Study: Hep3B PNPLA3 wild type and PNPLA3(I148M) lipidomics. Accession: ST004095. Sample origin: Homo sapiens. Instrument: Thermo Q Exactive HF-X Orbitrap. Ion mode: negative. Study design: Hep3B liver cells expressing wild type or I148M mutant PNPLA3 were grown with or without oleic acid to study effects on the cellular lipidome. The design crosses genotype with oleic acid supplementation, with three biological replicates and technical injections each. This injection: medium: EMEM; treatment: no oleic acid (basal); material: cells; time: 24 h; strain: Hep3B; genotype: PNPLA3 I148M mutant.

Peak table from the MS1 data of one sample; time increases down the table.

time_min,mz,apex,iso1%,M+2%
18.80,1007.8975,4.0e4,-,-
18.82,856.6808,5.3e4,-,-
18.82,1495.9609,4.2e4,102,-
18.85,738.5830,4.9e4,-,-
18.85,757.6466,4.4e4,-,-
18.86,551.5409,1.9e5,-,-
18.86,1385.9483,1.5e5,75,36
18.86,839.6185,6.6e4,-,-
18.86,861.5927,5.2e4,-,-
18.86,764.6077,4.2e4,-,-
18.86,300.9198,3.8e4,-,-
18.88,1471.9619,3.0e5,86,-
18.88,859.5882,2.1e5,-,-
18.88,713.6200,9.7e4,-,-
18.88,249.0360,4.0e4,-,-
18.89,1539.9490,9.8e4,91,43
18.89,1607.9344,5.5e4,89,66
18.89,724.6838,5.1e4,-,-
18.91,724.4870,9.3e4,89,-
18.92,659.4543,4.1e4,-,-
18.92,230.9859,4.0e4,-,-
18.94,1411.9641,2.8e5,90,45
18.94,1433.9450,6.4e4,77,-
18.94,812.5854,4.3e4,-,-
18.95,735.5818,2.2e5,-,-
18.95,967.8455,4.5e4,76,-
18.95,1414.9743,4.1e4,-,-
18.98,1497.9742,5.1e4,-,-
19.01,1475.9946,2.5e5,97,-
19.01,1440.9887,3.6e4,-,-
19.03,1347.9326,6.2e4,90,46
19.03,1498.9799,5.4e4,-,-
19.04,1437.9808,2.4e5,95,42
19.05,699.9810,5.4e4,-,-
19.05,504.9364,5.2e4,-,-
19.05,1459.9614,4.6e4,88,-
19.07,1373.9482,2.3e5,86,49
19.07,1557.9227,4.0e4,76,-
19.07,1403.9746,4.0e4,-,-
19.08,1421.9462,1.9e5,91,-
19.08,820.7405,1.4e5,50,-
19.08,846.7561,1.3e5,66,-
19.08,1489.9343,6.7e4,73,46
19.08,248.8910,5.3e4,-,-
19.10,822.7553,1.1e5,69,-
19.11,579.5722,1.6e5,-,-
19.11,848.7703,1.5e5,57,-
19.11,737.5806,9.9e4,-,-
19.11,552.5444,8.5e4,-,-
19.11,699.4785,7.9e4,-,-
19.13,1651.9234,4.5e4,105,-
19.14,1515.9488,1.6e5,77,44
19.14,513.4514,8.9e4,-,-
19.14,1510.9371,4.5e4,-,-
19.16,712.4868,1.3e5,96,-
19.16,1583.9351,8.1e4,112,49
19.16,297.1622,4.3e4,-,-
19.17,584.5330,9.7e4,24,-
19.20,294.1793,5.7e4,-,-
19.20,482.3358,3.8e4,-,-
19.22,565.5565,2.4e5,-,-
19.22,1541.9643,1.2e5,-,-
19.22,214.3933,6.5e4,-,-
19.22,1543.9707,5.6e4,43,-
19.22,681.6143,4.0e4,-,-
19.23,299.9190,2.8e5,-,-
19.23,555.4985,2.6e5,52,-
19.23,583.5302,2.1e5,-,-
19.23,528.4699,1.5e5,-,-
19.23,236.1052,7.8e4,-,-
19.23,1609.9528,6.6e4,99,69
19.25,725.4948,1.1e5,88,-
19.25,221.1544,6.0e4,-,-
19.25,243.1601,3.9e4,-,-
19.26,1542.9678,1.1e5,-,-
19.26,862.6850,8.2e4,62,-
19.26,1294.1265,7.5e4,87,-
19.26,708.6892,5.5e4,-,-
19.28,1387.9643,5.3e4,-,-
19.29,1414.9846,1.2e5,-,-
19.29,1677.9387,3.6e4,-,-
19.30,566.5599,8.7e4,-,-
19.32,1388.9673,4.2e4,-,-
19.33,1478.0102,1.6e5,69,-
19.33,1413.9798,1.4e5,-,-
19.33,1415.9863,6.6e4,-,-
19.33,587.4715,3.7e4,-,-
19.35,1461.9766,4.5e4,72,-
19.36,1439.9955,1.9e5,102,43
19.36,249.0357,6.6e4,-,-
19.36,229.1079,4.2e4,-,-
19.36,248.9406,4.0e4,-,-
19.39,610.5619,4.3e4,-,-
19.39,688.9577,4.1e4,-,-
19.39,578.8688,3.7e4,-,-
19.41,848.7716,6.9e4,65,-
19.42,822.7565,6.9e4,64,-
19.44,1466.0122,4.6e4,95,-
19.47,1592.3749,5.7e4,150,80
19.48,1404.9898,4.8e4,-,-
19.48,1349.9489,4.7e4,82,-
19.48,844.5967,3.9e4,-,-
19.50,1013.8260,5.2e4,62,-
19.51,995.8763,2.2e5,62,24
19.51,1375.9641,1.8e5,85,-
19.51,1063.8629,5.9e4,88,-
19.55,1377.9705,6.8e4,44,-
19.57,1517.9632,4.4e4,-,-
19.57,1294.1267,3.6e4,93,-
19.58,541.4834,8.0e4,-,-
19.61,1476.9956,9.6e4,-,-
19.61,713.4952,4.8e4,94,-
19.61,297.0590,4.3e4,-,-
19.61,410.9514,3.7e4,-,-
19.63,248.9361,9.4e4,-,-
19.63,726.5025,6.6e4,-,-
19.64,1543.9792,5.0e4,78,-
19.66,334.9972,1.6e5,-,-
19.66,430.0690,1.1e5,-,-
19.66,348.9540,1.0e5,-,-
19.66,394.8920,6.0e4,-,-
19.66,387.1025,5.4e4,-,-
19.66,291.0333,5.2e4,-,-
19.66,285.0315,5.0e4,-,-
19.66,436.8766,4.4e4,-,-
19.66,506.9816,4.1e4,-,-
19.66,275.0765,3.9e4,-,-
19.67,848.7717,3.2e5,64,-
19.67,446.9058,2.7e5,-,-
19.67,249.0304,2.2e5,-,-
19.67,332.9219,1.5e5,-,-
19.67,248.8922,1.5e5,-,-
19.67,214.3933,9.8e4,-,-
19.67,248.9405,9.6e4,-,-
19.67,580.5757,7.7e4,-,-
19.67,248.9273,7.5e4,-,-
19.67,308.9161,7.3e4,-,-
19.67,404.9293,6.7e4,-,-
19.67,248.9888,6.5e4,-,-
19.67,336.9417,6.2e4,-,-
19.67,1480.0240,5.6e4,-,-
19.67,207.0883,5.6e4,-,-
19.67,874.7875,5.1e4,-,-
19.67,218.8777,4.9e4,-,-
19.67,249.9560,4.5e4,-,-
19.67,566.9030,4.3e4,-,-
19.67,322.8930,4.2e4,-,-
19.67,356.1440,4.2e4,-,-
19.67,761.6044,4.0e4,-,-
19.67,581.1379,3.7e4,-,-
19.67,302.8286,3.7e4,-,-
19.67,402.8845,3.6e4,-,-
19.67,352.9879,3.6e4,-,-
19.69,248.8878,2.3e5,-,-
19.69,514.8932,1.5e5,-,-
19.69,607.6037,1.4e5,-,-
19.69,362.9411,1.3e5,-,-
19.69,470.9720,1.1e5,-,-
19.69,248.9797,1.0e5,-,-
19.69,582.8803,9.8e4,-,-
19.69,304.9139,8.5e4,-,-
19.69,464.9549,7.7e4,-,-
19.69,368.8895,7.2e4,-,-
19.69,298.9574,5.6e4,-,-
19.69,640.5954,5.0e4,-,-
19.69,372.9016,4.8e4,-,-
19.69,440.8891,4.6e4,-,-
19.69,249.9713,4.2e4,-,-
19.69,645.1509,4.2e4,-,-
19.69,530.8670,4.1e4,-,-
19.69,395.9081,3.8e4,-,-
19.69,504.8651,3.7e4,-,-
19.70,385.9387,2.4e5,31,-
19.70,306.9190,1.8e5,-,-
19.70,536.8839,1.6e5,-,-
19.70,250.1086,1.2e5,-,-
19.70,468.8964,1.2e5,-,-
19.70,247.8196,9.9e4,-,-
19.70,407.1687,8.4e4,-,-
19.70,604.8719,6.8e4,-,-
19.70,569.5143,6.1e4,-,-
19.70,462.8800,5.7e4,-,-
19.70,330.9935,5.5e4,-,-
19.70,376.9036,5.0e4,-,-
19.70,369.9648,4.8e4,-,-
19.70,420.9056,4.4e4,-,-
19.70,268.9545,4.1e4,-,-
19.70,392.9561,4.0e4,-,-
19.72,248.9695,8.1e4,-,-
19.72,650.8686,5.6e4,-,-
19.72,443.0620,4.9e4,-,-
19.72,472.9171,4.8e4,-,-
19.72,498.9168,4.2e4,-,-
19.72,572.8537,4.1e4,-,-
19.72,520.8867,3.7e4,-,-
19.73,521.9131,2.1e5,29,-
19.73,249.0358,1.4e5,-,-
19.73,1442.0079,6.5e4,68,-
19.73,918.7169,4.4e4,-,-
19.74,367.9606,5.6e4,-,-
19.74,296.8924,5.4e4,-,-
19.76,436.9493,7.6e4,-,-
19.76,214.3905,6.8e4,-,-
19.76,556.8803,5.6e4,-,-
19.76,546.9265,4.5e4,-,-
19.77,672.8597,4.6e4,-,-
19.77,674.9342,4.1e4,-,-
19.79,1294.1262,9.7e4,86,51
19.79,572.9244,4.2e4,-,-
19.79,364.8793,3.9e4,-,-
19.81,742.6327,4.4e4,-,-
19.81,692.8562,3.7e4,-,-
19.82,511.4733,4.1e4,-,-
19.83,798.6058,9.7e4,38,-
19.85,793.6294,1.2e5,51,-
19.86,813.5978,3.4e5,60,16
19.86,843.5925,4.3e4,-,-
19.89,724.8729,4.7e4,-,-
19.91,612.5641,7.2e4,-,-
19.92,593.5880,1.9e5,-,-
19.92,214.3936,8.1e4,-,-
19.92,716.6163,4.2e4,-,-
19.94,1493.9627,4.6e4,-,-
19.94,269.2122,4.4e4,-,-
19.94,600.9299,3.9e4,-,-
19.94,582.5309,3.6e4,-,-
19.95,1430.0085,1.7e5,83,36
19.95,333.9379,9.2e4,-,-
19.95,300.9019,5.2e4,-,-
19.95,240.9285,4.5e4,-,-
19.95,394.8918,4.0e4,-,-
19.95,649.5084,3.7e4,-,-
19.95,369.3374,3.6e4,-,-
19.97,249.0352,1.6e5,-,-
19.97,274.9766,1.6e5,-,-
19.97,248.9756,9.6e4,-,-
19.97,1377.9782,9.3e4,64,31
19.97,532.9425,4.8e4,-,-
19.97,410.9514,4.7e4,-,-
19.97,358.0483,4.3e4,-,-
19.97,420.9054,3.9e4,-,-
19.98,510.8813,8.2e4,-,-
19.98,594.5914,8.1e4,-,-
19.98,248.9320,6.7e4,-,-
19.98,371.0449,4.0e4,-,-
19.98,431.0298,3.9e4,-,-
19.98,352.9878,3.9e4,-,-
20.00,273.9804,4.5e4,-,-
20.00,444.8910,4.1e4,-,-
20.00,850.7868,3.6e4,-,-
20.01,288.1398,4.0e4,-,-
20.04,860.5901,5.9e4,50,-
20.04,724.8733,4.9e4,-,-
20.06,797.6023,1.8e5,-,-
20.06,763.6046,6.3e4,-,-
20.06,815.6043,6.0e4,-,-
20.06,738.5825,4.0e4,-,-
20.07,793.6292,1.1e5,-,-
20.07,839.6185,3.8e4,-,-
20.10,606.9476,5.6e4,-,-
20.12,656.8852,1.9e5,-,-
20.12,588.8976,1.7e5,-,-
20.12,538.9596,9.7e4,-,-
20.12,578.8690,5.8e4,-,-
20.12,469.9129,5.5e4,-,-
20.12,471.4040,5.2e4,-,-
20.12,668.6268,4.4e4,-,-
20.12,611.1486,3.7e4,-,-
20.13,504.9364,2.6e5,9,-
20.13,374.9065,1.4e5,-,-
20.13,442.8939,1.2e5,-,-
20.13,214.3904,9.1e4,-,-
20.13,308.9161,5.9e4,-,-
20.13,368.8895,5.7e4,-,-
20.13,624.8682,5.6e4,-,-
20.13,512.8785,4.0e4,-,-
20.15,402.9845,1.5e5,-,-
20.15,400.9091,1.4e5,-,-
20.15,727.5999,4.9e4,-,-
20.15,651.6297,4.8e4,-,-
20.15,462.8798,4.7e4,-,-
20.15,223.0282,4.0e4,-,-
20.16,248.9481,2.2e5,-,-
20.16,608.6070,7.1e4,-,-
20.16,357.0112,6.2e4,-,-
20.16,951.7655,5.3e4,-,-
20.16,299.2591,4.6e4,-,-
20.16,396.8910,4.5e4,-,-
20.18,250.1086,1.0e5,-,-
20.18,247.8196,1.0e5,-,-
20.18,371.9010,4.6e4,-,-
20.18,356.1439,4.2e4,-,-
20.19,901.7501,2.5e5,53,-
20.19,925.7507,7.4e4,71,-
20.19,856.7627,7.0e4,-,-
20.19,429.1504,6.7e4,-,-
20.19,266.9322,6.0e4,-,-
20.19,229.9371,4.1e4,-,-
20.21,239.0923,7.5e4,-,-
20.21,242.1760,5.9e4,-,-
20.21,285.9087,3.6e4,-,-
20.22,336.9414,1.1e5,-,-
20.22,225.0073,7.9e4,-,-
20.22,865.7060,3.9e4,-,-
20.24,226.9657,2.6e5,19,17
20.24,299.0261,3.8e4,-,-
20.24,210.9686,3.6e4,-,-
20.25,362.9411,1.4e5,21,-
20.25,927.7660,9.6e4,64,-
20.25,215.0046,5.7e4,-,-
20.27,248.8890,2.2e5,-,-
20.27,404.9291,1.1e5,-,-
20.27,288.9364,5.4e4,-,-
20.27,977.7816,4.6e4,-,-
20.28,359.0706,8.9e4,-,-
20.28,297.2434,4.2e4,-,-
20.28,326.1874,4.1e4,-,-
20.28,394.8917,4.1e4,-,-
20.28,239.1288,4.0e4,-,-
20.28,291.0333,4.0e4,-,-
20.28,328.9977,3.8e4,-,-
20.28,757.6463,3.7e4,-,-
20.30,204.9699,2.1e5,-,-
20.30,330.9932,6.6e4,-,-
20.30,231.9852,5.5e4,-,-
20.30,268.9544,4.8e4,-,-
20.30,294.9819,3.7e4,-,-
20.31,334.9972,1.9e5,-,-
20.31,402.9846,1.7e5,-,-
20.31,332.9219,1.6e5,-,-
20.31,462.8800,4.6e4,-,-
20.31,439.8886,4.0e4,-,-
20.33,248.8862,2.2e5,-,-
20.33,446.9058,2.1e5,-,-
20.33,248.9885,9.8e4,-,-
20.33,333.9379,9.7e4,-,-
20.33,368.8893,7.4e4,-,-
20.33,248.9359,7.2e4,-,-
20.33,457.3883,7.0e4,-,-
20.33,430.9286,6.2e4,-,-
20.33,392.9561,5.5e4,-,-
20.33,265.9506,5.3e4,-,-
20.33,240.9284,4.9e4,-,-
20.33,453.9258,4.9e4,-,-
20.33,723.6860,4.5e4,-,-
20.34,504.9364,3.2e5,-,-
20.34,442.8939,1.2e5,-,-
20.34,719.5861,7.4e4,-,-
20.34,367.9605,6.2e4,-,-
20.34,668.6271,5.0e4,-,-
20.34,498.9164,4.6e4,-,-
20.34,376.9036,4.5e4,-,-
20.34,530.8675,4.4e4,-,-
20.36,606.9472,6.1e4,-,-
20.36,443.0619,5.0e4,-,-
20.36,650.8683,4.8e4,-,-
20.36,444.8910,4.7e4,-,-
20.37,597.5459,4.6e4,-,-
20.37,674.9342,4.3e4,-,-
20.39,737.5804,7.0e4,-,-
20.39,214.3945,5.6e4,-,-
20.39,1407.0132,4.3e4,-,-
20.40,410.9514,4.7e4,-,-
20.40,512.8789,4.1e4,-,-
20.40,815.6043,3.8e4,-,-
20.40,288.1398,3.8e4,-,-
20.42,582.8804,9.6e4,-,-
20.43,401.9254,7.5e4,-,-
20.43,211.0972,7.3e4,-,-
20.43,1433.0300,5.4e4,-,-
20.43,464.9548,5.3e4,-,-
20.43,504.8652,4.5e4,-,-
20.43,436.8767,4.4e4,-,-
20.43,503.8814,3.7e4,-,-
20.45,667.6235,6.8e4,-,-
20.45,505.9397,4.4e4,-,-
20.45,248.7133,3.7e4,-,-
20.46,536.8840,2.4e5,-,-
20.46,286.0268,2.1e5,-,-
20.46,639.5930,1.2e5,-,-
20.46,248.8930,9.1e4,-,-
20.46,290.9486,3.7e4,-,-
20.46,458.8675,3.6e4,-,-
20.47,436.9493,9.9e4,-,-
20.47,640.9114,4.7e4,-,-
20.47,503.9353,4.3e4,-,-
20.47,390.8807,4.2e4,-,-
20.49,306.9190,2.0e5,-,-
20.49,514.8930,1.5e5,-,-
20.49,468.8965,1.3e5,-,-
20.49,500.4385,1.0e5,-,-
20.49,214.3940,7.8e4,-,-
20.49,352.9879,5.3e4,-,-
20.49,556.8804,5.2e4,-,-
20.49,532.9424,4.6e4,-,-
20.49,396.9675,4.4e4,-,-
20.49,540.9051,4.2e4,-,-
20.50,374.9066,1.5e5,-,-
20.50,612.5638,7.6e4,-,-
20.50,308.9159,7.2e4,-,-
